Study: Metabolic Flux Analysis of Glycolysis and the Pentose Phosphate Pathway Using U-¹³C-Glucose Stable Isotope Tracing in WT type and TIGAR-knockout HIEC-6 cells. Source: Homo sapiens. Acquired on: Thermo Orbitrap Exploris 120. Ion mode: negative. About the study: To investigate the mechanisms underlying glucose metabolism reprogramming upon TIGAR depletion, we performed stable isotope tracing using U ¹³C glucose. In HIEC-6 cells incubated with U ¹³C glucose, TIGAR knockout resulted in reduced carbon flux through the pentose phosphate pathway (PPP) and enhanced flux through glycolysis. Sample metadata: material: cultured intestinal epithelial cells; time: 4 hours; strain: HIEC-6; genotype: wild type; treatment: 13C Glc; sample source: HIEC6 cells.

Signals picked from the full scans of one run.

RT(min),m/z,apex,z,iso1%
2.97,143.9914,1.5e5,-,-
2.97,159.9392,3.2e5,-,-
2.97,317.9768,2.2e5,-,-
2.97,481.9832,2.2e5,-,-
2.98,117.9287,4.7e5,-,-
2.98,130.0874,4.6e5,-,-
2.99,267.0657,1.5e5,-,-
2.99,191.9838,5.3e5,-,-
3.00,170.8332,6.6e5,-,-
3.00,163.8403,2.5e5,-,-
3.01,117.9287,5.3e5,-,-
3.01,117.0751,3.2e5,-,-
3.01,114.9493,2.8e5,-,-
3.01,160.9355,9.2e5,-,-
3.01,159.9392,4.3e5,1,6
3.01,114.9341,2.4e5,-,-
3.01,298.1297,1.7e5,-,-
3.02,293.0316,8.3e5,-,-
3.02,142.9249,2.3e5,-,-
3.02,244.9426,9.3e5,1,5
3.02,198.0748,7.7e5,1,8
3.02,117.9287,5.2e5,-,-
3.02,255.1326,3.0e5,-,-
3.02,292.0337,2.8e5,1,16
3.02,233.0104,2.7e5,1,8
3.03,350.0893,6.4e5,1,15
3.03,208.9659,3.8e5,-,-
3.03,139.9846,2.7e5,-,-
3.03,174.0303,2.0e5,-,-
3.03,251.0707,1.4e5,-,-
3.03,326.0450,3.6e5,-,-
3.03,100.9336,2.3e5,-,-
3.03,289.0704,1.8e5,1,14
3.03,160.0615,1.7e5,-,-
3.03,234.0081,1.5e5,-,-
3.04,268.9871,3.8e5,1,9
3.04,349.0915,1.5e5,-,-
3.04,251.0209,3.2e5,1,9
3.05,232.0125,3.9e5,1,7
3.05,170.9968,2.4e5,-,-
3.07,170.9969,5.2e5,-,-
3.07,168.8363,2.5e5,-,-
3.07,142.9249,1.7e5,-,-
3.08,160.9355,7.5e5,-,-
3.09,89.0244,7.4e5,-,-
3.09,163.8403,2.4e5,-,-
3.10,223.0284,7.3e5,-,-
3.10,160.9355,5.8e5,-,-
3.12,136.8917,7.2e5,-,-
3.12,135.8948,2.6e5,-,-
3.12,159.9392,2.5e5,-,-
3.13,160.9355,4.7e5,-,-
3.13,163.8403,3.9e5,-,-
3.13,187.8848,2.6e5,-,-
3.13,189.8818,1.5e5,-,-
3.14,161.9136,2.5e5,-,-
3.14,118.9695,1.9e5,-,-
3.14,189.0405,1.5e5,-,-
3.14,196.9943,1.6e6,-,-
3.14,172.9579,1.2e6,-,-
3.14,117.9287,1.0e6,1,10
3.14,178.9837,9.0e5,-,-
3.14,232.9247,7.0e5,-,-
3.14,221.0307,6.1e5,-,-
3.14,314.9302,5.4e5,-,-
3.14,216.8538,4.0e5,-,-
3.14,85.0043,3.4e5,-,-
3.14,92.9280,2.8e5,-,-
3.14,118.9269,2.4e5,-,-
3.14,155.9469,2.4e5,-,-
3.14,168.9893,2.1e5,-,-
3.14,94.9251,2.0e5,-,-
3.14,222.0554,1.9e5,-,-
3.14,129.9944,1.8e5,-,-
3.14,210.9314,1.6e5,-,-
3.14,299.0074,1.6e5,-,-
3.14,316.9789,1.5e5,1,13
3.14,173.9575,1.4e5,-,-
3.15,114.9341,4.2e5,-,-
3.15,272.8832,4.1e5,-,-
3.15,481.9832,2.2e5,-,-
3.15,211.0386,2.0e5,-,-
3.15,399.9796,1.9e5,-,-
3.15,83.0251,1.8e5,-,-
3.15,265.1479,1.7e5,-,-
3.15,156.9443,1.7e5,-,-
3.15,305.0231,1.7e5,-,-
3.15,181.0288,1.6e5,-,-
3.15,157.0134,1.4e5,-,-
3.15,158.9391,8.8e5,-,-
3.15,130.0874,4.0e5,-,-
3.15,199.0724,3.4e5,-,-
3.15,298.1296,2.3e5,1,20
3.15,165.8374,3.4e5,-,-
3.16,236.9713,1.3e6,-,-
3.16,160.9358,6.8e5,-,-
3.16,304.9791,2.0e5,1,16
3.16,135.8948,1.8e5,-,-
3.16,142.9249,1.8e5,-,-
3.17,160.9355,7.4e5,-,-
3.17,89.0244,5.9e5,-,-
3.17,159.9392,3.5e5,-,-
3.17,170.8332,5.4e5,-,-
3.18,199.0724,4.3e5,1,11
3.18,218.9583,2.2e5,-,-
3.18,191.9838,6.0e5,-,-
3.19,160.9355,7.7e5,-,-
3.19,170.8332,5.5e5,-,-
3.19,159.9392,3.5e5,-,-
3.19,236.9768,3.3e5,-,-
3.20,168.8363,3.6e5,-,-
3.20,114.9493,2.6e5,-,-
3.20,135.8948,1.9e5,-,-
3.20,159.9392,3.4e5,-,-
3.21,116.0717,4.6e5,-,-
3.21,206.9503,2.1e5,-,-
3.21,168.9894,1.9e5,-,-
3.21,217.0030,1.1e6,-,-
3.21,242.9269,1.0e6,1,7
3.21,266.9714,3.1e5,1,9
3.21,196.0591,2.3e5,1,12
3.21,238.9688,2.0e5,-,-
3.22,136.8917,5.7e5,-,-
3.22,291.0159,4.8e5,-,-
3.22,346.0580,2.1e5,1,16
3.22,322.0136,1.8e5,-,-
3.22,290.0181,1.6e5,-,-
3.22,249.0053,1.5e5,1,14
3.22,135.8948,2.2e5,-,-
3.23,201.0255,5.6e5,-,-
3.23,223.0201,1.4e5,-,-
3.23,168.9893,1.9e5,-,-
3.24,116.9725,3.6e5,-,-
3.24,172.8302,3.1e5,-,-
3.24,160.9359,5.7e5,-,-
3.25,163.0400,1.8e5,-,-
3.25,130.0874,4.0e5,-,-
3.25,189.0404,2.5e5,-,-
3.25,158.9391,1.6e6,-,-
3.25,116.0717,3.6e5,-,-
3.25,114.9493,2.7e5,-,-
3.25,229.1347,2.5e5,-,-
3.26,307.1123,4.0e5,-,-
3.26,146.9660,1.4e5,-,-
3.26,160.9355,5.9e5,-,-
3.26,181.0288,2.6e5,-,-
3.27,176.8953,1.9e5,-,-
3.27,128.0353,1.9e5,-,-
3.27,152.0023,1.7e5,-,-
3.27,366.0546,1.4e5,-,-
3.27,206.0492,4.5e5,1,11
3.27,356.0285,2.6e5,-,-
3.27,461.0109,1.6e5,-,-
3.28,217.9915,9.8e5,1,9
3.28,262.0697,8.0e5,1,16
3.28,265.0442,7.7e5,1,10
3.28,357.0263,5.1e5,-,-
3.28,379.0082,4.3e5,1,12
3.28,284.0517,4.1e5,1,14
3.28,296.0075,4.0e5,-,-
3.28,249.9813,3.3e5,-,-
3.28,478.0792,2.4e5,1,26
3.28,599.1320,2.0e5,1,29
3.28,332.9821,1.5e5,-,-
3.28,383.1224,1.5e6,1,20
3.28,308.9376,1.5e6,1,11
3.28,163.0401,9.8e5,1,14
3.28,202.0486,8.8e5,1,10
3.28,454.0347,7.7e5,1,17
3.28,238.0252,7.1e5,1,9
3.28,117.9287,6.4e5,-,-
3.28,195.9058,5.3e5,-,-
3.28,399.0963,3.5e5,1,21
3.28,121.0295,2.9e5,-,-
3.28,421.0783,2.5e5,1,26
3.28,93.0346,2.5e5,-,-
3.28,315.9305,2.4e5,-,-
3.28,313.9335,2.3e5,-,-
3.28,298.0030,1.7e5,-,-
3.28,312.9316,1.4e5,-,-
3.29,405.1044,5.1e5,-,-
3.29,119.0502,3.7e5,1,10
3.29,417.0602,3.3e5,1,17
3.29,378.0105,2.9e5,-,-
3.29,238.9128,2.5e5,-,-
3.29,218.0225,2.1e5,-,-
3.29,500.0610,1.9e5,1,19
3.29,297.0053,1.6e5,-,-
3.29,115.9207,1.6e5,-,-
3.29,300.0256,1.6e5,-,-
3.29,222.0554,1.5e5,-,-
3.29,100.9336,3.4e5,-,-
3.29,192.9114,1.9e5,-,-
3.29,265.0499,1.6e5,-,-
3.29,165.0193,1.5e5,-,-
3.30,192.0336,4.1e5,-,-
3.30,102.0197,2.9e5,1,9
3.30,118.9269,1.7e5,-,-
3.30,146.0459,4.2e5,1,11
3.30,160.9361,3.5e5,-,-
3.30,117.9287,5.7e5,-,-
3.30,236.9528,2.0e5,-,-
3.33,383.1769,7.1e5,-,-
3.33,92.0345,3.2e5,-,-
3.33,85.0043,2.9e5,-,-
3.33,382.1805,2.1e5,-,-
3.33,376.1602,1.5e5,-,-
3.34,181.0718,1.5e6,1,7
3.34,377.1567,5.9e5,1,6
3.34,225.0656,5.2e5,-,-
3.34,287.0172,3.8e5,1,15
3.34,159.9392,3.5e5,-,-
3.34,190.9860,2.5e5,-,-
3.34,186.0885,2.2e5,-,-
3.34,80.9168,1.5e5,-,-
3.34,481.9833,2.0e5,-,-
3.34,235.9789,1.8e5,-,-
3.34,78.9189,1.5e5,-,-
3.34,304.0306,1.5e5,-,-
3.35,114.9493,2.5e5,-,-
3.35,399.9796,1.6e5,-,-
3.35,116.9725,4.7e5,-,-
3.35,119.9470,1.7e5,-,-
3.36,211.9292,4.8e5,1,5
3.36,187.8848,2.9e5,-,-
3.36,189.8818,2.2e5,-,-
3.36,174.8272,2.2e5,-,-
3.36,210.9314,2.2e5,-,-
3.36,308.9376,2.0e5,-,-
3.36,174.8290,4.3e5,-,-
3.36,144.8664,3.0e5,-,-
3.37,302.0518,9.5e5,-,-
3.37,216.8537,8.4e5,-,-
3.37,291.0656,8.4e5,-,-
3.37,153.8686,7.9e5,-,-
3.37,271.0927,6.4e5,-,-
3.37,179.8601,5.5e5,-,-
3.37,268.8010,4.7e5,-,-
3.37,155.8656,4.6e5,-,-
3.37,96.9221,4.5e5,-,-
3.37,138.8901,4.5e5,-,-
3.37,238.9128,4.4e5,-,-
3.37,182.8565,3.4e5,-,-
3.37,192.0336,2.8e5,-,-
3.37,132.0303,2.8e5,-,-
3.37,128.8714,1.6e5,-,-
3.37,201.0710,1.5e6,1,22
3.37,198.9543,1.3e6,-,-
3.37,180.8595,1.1e6,-,-
3.37,177.8599,6.7e5,-,-
3.37,174.8609,6.1e5,-,-
3.37,195.0436,5.4e5,-,-
3.37,144.8697,4.5e5,-,-
3.37,176.8594,4.2e5,-,-
3.37,132.8863,4.1e5,-,-
3.37,182.8617,3.7e5,-,-
3.37,197.9580,3.3e5,-,-
3.37,216.9649,2.8e5,-,-
3.37,180.8558,2.7e5,-,-
3.37,127.8736,2.4e5,-,-
3.37,148.8638,2.3e5,-,-
3.37,129.8930,2.0e5,-,-
3.37,129.8707,1.9e5,-,-
3.37,166.9839,1.6e5,-,-
3.37,178.8567,1.5e5,-,-
3.37,199.9541,1.5e5,-,-
3.38,89.0244,6.7e5,-,-
3.38,142.9729,4.0e5,-,-
3.38,140.9759,3.8e5,-,-
3.38,128.0353,3.1e5,-,-
3.38,498.3246,1.5e5,-,-
3.38,195.9761,4.0e5,-,-
3.39,694.6671,2.4e5,-,-
3.39,837.3398,2.2e5,-,-
3.40,695.9984,2.4e5,-,-
3.40,92.9280,7.4e5,-,-
3.40,132.8679,4.2e5,-,-
3.41,89.9697,1.6e5,-,-
3.42,220.0496,5.7e5,-,-
3.43,946.0086,1.4e5,-,-
3.43,132.8678,7.3e5,-,-
3.43,695.3324,2.3e5,-,-
3.44,94.9251,8.6e5,-,-
3.44,839.0042,2.0e5,-,-
3.44,835.0099,1.5e5,-,-
3.44,128.0320,3.2e5,-,-
3.44,134.8973,3.0e5,-,-
3.44,836.0091,2.8e5,-,-
3.44,197.8079,1.4e6,-,-
3.44,197.9732,1.9e5,-,-
3.44,462.9893,1.5e5,1,50
3.44,163.8359,1.4e5,-,-
3.45,170.8333,2.4e5,-,-
3.45,836.6748,2.2e5,-,-
3.45,136.8631,2.2e5,-,-
3.46,258.1096,6.7e5,1,14
3.46,132.0303,1.5e5,-,-
3.46,134.8647,5.6e5,-,-
3.46,694.0011,2.9e5,-,-
3.46,837.0071,1.7e5,-,-
3.46,980.0136,1.4e5,-,-
3.47,132.9002,1.1e6,-,-
3.47,70.9461,3.3e5,-,-
3.47,944.0117,2.0e5,2,65
3.47,132.8679,1.0e6,-,-
3.47,183.0663,1.9e5,-,-
3.47,693.3355,1.7e5,-,-
3.47,134.8913,1.4e5,-,-
3.48,945.0110,2.7e5,-,-
3.48,193.9791,2.6e5,-,-
3.48,97.9313,2.1e5,-,-
3.48,872.6748,2.1e5,-,-
3.48,165.8324,2.0e5,-,-
3.48,464.9862,1.7e5,-,-
3.48,731.9993,1.6e5,-,-
3.48,100.9259,5.3e5,-,-
3.48,838.0056,4.6e5,-,-
3.48,201.8020,4.2e5,-,-
3.48,117.0194,3.9e5,-,-
3.48,134.8662,3.5e5,-,-
3.48,158.8467,2.3e5,-,-
3.48,838.5053,2.2e5,-,-
3.48,837.3404,2.1e5,-,-
3.48,697.3295,1.4e5,-,-
3.48,74.0247,3.3e5,-,-
3.48,144.9700,2.5e5,-,-
3.49,94.9251,1.4e6,-,-
3.49,84.0455,2.6e5,-,-
3.49,131.8900,1.5e5,-,-
3.50,192.0336,6.7e5,-,-
3.50,168.9893,3.5e5,-,-
3.50,129.0324,3.3e5,-,-
3.50,73.0295,3.1e5,-,-
3.50,142.0510,1.6e5,-,-
3.50,943.0136,1.6e5,-,-
3.50,92.0345,6.0e5,-,-
3.50,174.9469,1.8e5,-,-
3.50,231.8028,1.7e5,-,-
3.50,235.8001,1.6e5,-,-
3.51,116.9286,1.6e6,-,-
3.51,82.9541,5.6e5,-,-
3.51,146.8668,3.8e5,-,-
3.51,138.8900,3.5e5,-,-
3.51,80.9652,3.3e5,-,-
3.51,227.9606,3.3e5,-,-
3.51,120.0314,1.8e5,-,-
3.51,131.0454,1.8e5,-,-
3.51,367.1052,1.7e5,-,-
3.51,105.0193,1.5e5,-,-
3.51,108.9020,1.0e6,-,-
3.51,302.0518,8.0e5,-,-
3.51,240.0514,4.2e5,1,18
3.51,228.8038,2.6e5,-,-
3.51,318.0102,2.2e5,-,-
3.51,82.0298,2.0e5,-,-
3.51,129.8930,1.6e5,-,-
3.51,132.0487,1.5e5,-,-
3.51,174.8283,1.5e5,-,-
3.51,233.7998,1.4e5,-,-
3.52,220.0930,1.3e6,-,-
3.52,325.0267,1.1e6,-,-
3.52,319.0065,5.1e5,-,-
3.52,379.1455,4.5e5,-,-
3.52,98.0248,3.5e5,-,-
3.52,84.9512,3.2e5,-,-
3.52,172.8300,2.5e5,-,-
3.52,324.0303,2.3e5,-,-
3.52,87.9726,2.3e5,-,-
3.52,277.9313,1.7e5,-,-
3.52,129.8703,1.6e5,-,-
3.52,289.0500,1.0e6,-,-
3.52,198.9543,7.2e5,-,-
3.52,373.1255,5.2e5,-,-
3.52,217.0829,4.7e5,-,-
3.52,232.9247,2.1e5,-,-
3.52,72.9431,2.1e5,-,-
3.52,226.0833,2.0e5,-,-
3.52,222.0466,2.0e5,-,-
3.52,111.0200,1.9e5,-,-
3.52,282.0334,1.8e5,-,-
3.52,234.7988,1.7e5,-,-
3.53,170.8293,1.2e6,-,-
3.53,201.0710,8.7e5,-,-
3.53,182.8616,3.6e5,-,-
3.53,271.0394,2.7e5,-,-
3.53,236.7994,2.4e5,-,-
3.53,320.0624,2.3e5,-,-
3.53,203.0741,2.2e5,-,-
3.53,242.7903,2.0e5,-,-
3.53,145.0619,1.8e5,-,-
3.53,148.8638,1.8e5,-,-
3.53,321.0036,1.7e5,-,-
3.53,367.0272,1.6e5,-,-
3.53,96.9696,1.5e6,-,-
3.53,78.9590,1.2e6,-,-
3.53,130.8892,1.1e6,-,-
3.53,128.8922,1.0e6,-,-
3.53,283.0298,6.5e5,-,-
3.53,146.0459,5.6e5,-,-
3.53,114.9493,4.8e5,-,-
